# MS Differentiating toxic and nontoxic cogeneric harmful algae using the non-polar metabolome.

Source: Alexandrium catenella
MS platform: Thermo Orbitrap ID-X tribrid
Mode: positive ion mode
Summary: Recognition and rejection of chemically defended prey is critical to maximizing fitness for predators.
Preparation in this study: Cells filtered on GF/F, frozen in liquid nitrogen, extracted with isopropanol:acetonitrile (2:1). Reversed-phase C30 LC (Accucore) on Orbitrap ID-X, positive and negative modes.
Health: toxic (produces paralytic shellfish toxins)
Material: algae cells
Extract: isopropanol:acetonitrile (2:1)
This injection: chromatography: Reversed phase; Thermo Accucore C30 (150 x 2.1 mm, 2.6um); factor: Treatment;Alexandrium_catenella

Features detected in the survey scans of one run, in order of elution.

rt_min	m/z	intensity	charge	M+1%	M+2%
3.02	856.524	2.7e6	1	65	15
3.02	752.589	2.7e6	1	43	-
3.02	508.557	1.1e6	1	27	-
3.02	990.679	6.8e5	-	-	-
3.02	959.554	6.7e5	-	-	-
3.03	1550.990	9.8e5	1	109	35
3.03	1044.777	8.5e5	1	59	-
3.03	878.636	8.3e5	1	55	-
3.03	324.326	7.3e5	-	-	-
3.04	828.599	5.1e6	1	59	9
3.04	746.578	8.5e5	-	-	-
3.04	1483.023	6.3e5	1	64	-
3.04	842.594	6.0e5	1	49	104
3.05	830.509	2.7e6	1	47	-
3.05	666.552	2.0e6	1	38	-
3.05	1040.746	1.6e6	1	56	-
3.05	909.630	6.9e5	2	89	-
3.05	784.524	6.6e5	-	-	-
3.05	419.316	6.1e5	-	-	-
3.06	656.510	2.3e6	1	40	-
3.06	684.541	2.1e6	1	36	-
3.06	761.448	1.2e6	-	-	-
3.07	758.557	2.1e6	1	49	-
3.07	726.588	1.1e6	1	55	-
3.07	728.516	1.0e6	2	101	-
3.07	784.573	8.4e5	-	-	-
3.07	706.503	6.9e5	-	-	-
3.08	614.499	4.3e6	1	35	-
3.08	882.667	1.9e6	1	54	-
3.08	880.652	1.6e6	1	55	-
3.08	788.531	1.1e6	-	-	-
3.08	1000.751	9.1e5	-	-	-
3.08	864.576	8.5e5	-	-	-
3.08	740.604	8.1e5	1	74	-
3.08	730.583	7.7e5	-	-	-
3.08	824.565	6.6e5	-	-	-
3.09	1066.652	3.6e6	1	60	-
3.09	742.583	1.5e6	-	-	-
3.09	868.570	8.9e5	-	-	-
3.10	338.342	1.7e6	-	-	-
